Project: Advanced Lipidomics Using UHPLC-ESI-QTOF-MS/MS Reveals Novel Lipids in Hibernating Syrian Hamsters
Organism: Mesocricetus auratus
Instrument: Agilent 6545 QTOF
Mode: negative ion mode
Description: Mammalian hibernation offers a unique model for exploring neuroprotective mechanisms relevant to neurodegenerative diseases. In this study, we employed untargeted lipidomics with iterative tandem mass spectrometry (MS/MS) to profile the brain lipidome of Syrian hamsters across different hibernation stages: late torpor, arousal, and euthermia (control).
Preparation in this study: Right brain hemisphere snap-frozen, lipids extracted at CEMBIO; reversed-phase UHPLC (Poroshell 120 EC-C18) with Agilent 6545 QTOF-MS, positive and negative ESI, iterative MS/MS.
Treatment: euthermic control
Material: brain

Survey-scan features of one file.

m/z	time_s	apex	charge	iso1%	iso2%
185.898	1079	9.1e2	-	-	-
870.621	1079	8.4e2	1	57	-
594.992	1079	8.0e2	-	-	-
856.608	1079	7.8e2	-	-	-
1019.028	1079	7.2e2	-	-	-
116.928	1080	5.5e3	-	-	-
306.996	1080	2.7e3	-	-	-
120.923	1080	2.6e3	-	-	-
698.964	1080	2.5e3	1	26	-
410.966	1080	2.3e3	-	-	-
574.972	1080	2.3e3	1	19	-
553.005	1080	1.8e3	-	-	-
268.928	1080	1.3e3	-	-	-
680.916	1080	1.1e3	-	-	-
328.963	1080	8.9e2	-	-	-
762.918	1080	8.7e2	-	-	-
822.955	1080	8.3e2	-	-	-
598.913	1080	7.6e2	-	-	-
204.972	1080	1.4e3	-	-	-
117.019	1080	1.3e3	-	-	-
142.940	1080	1.1e3	-	-	-
616.961	1080	1.1e3	-	-	-
534.957	1080	8.2e2	-	-	-
169.983	1080	7.2e2	-	-	-
528.959	1081	1.3e3	-	-	-
106.989	1081	1.1e3	-	-	-
215.047	1081	9.2e2	-	-	-
186.018	1081	9.0e2	-	-	-
470.896	1081	7.5e2	-	-	-
352.999	1081	7.5e2	-	-	-
200.945	1081	2.6e3	-	-	-
446.956	1081	1.6e3	-	-	-
187.014	1081	1.5e3	-	-	-
610.966	1081	1.3e3	-	-	-
131.010	1081	9.2e2	-	-	-
734.951	1081	8.6e2	-	-	-
167.011	1081	8.1e2	-	-	-
282.949	1082	2.3e3	-	-	-
178.841	1082	1.9e3	-	-	-
149.979	1082	1.6e3	-	-	-
364.951	1082	1.5e3	-	-	-
172.002	1082	1.3e3	-	-	-
176.843	1082	1.2e3	-	-	-
652.946	1082	8.5e2	-	-	-
224.789	1082	8.1e2	-	-	-
193.004	1082	7.3e2	-	-	-
151.995	1082	5.6e3	-	-	-
172.998	1082	2.4e3	-	-	-
227.943	1082	9.5e2	-	-	-
180.839	1082	9.4e2	-	-	-
150.999	1082	8.4e2	-	-	-
260.874	1082	7.5e2	-	-	-
228.938	1083	2.5e3	-	-	-
222.790	1083	8.9e2	-	-	-
184.944	1083	3.5e3	-	-	-
110.007	1083	9.2e2	-	-	-
469.008	1085	1.1e3	-	-	-
244.911	1085	1.0e3	-	-	-
410.985	1096	8.0e2	-	-	-
200.953	1106	8.8e2	-	-	-
469.006	1119	7.2e2	-	-	-
169.972	1122	9.8e2	-	-	-
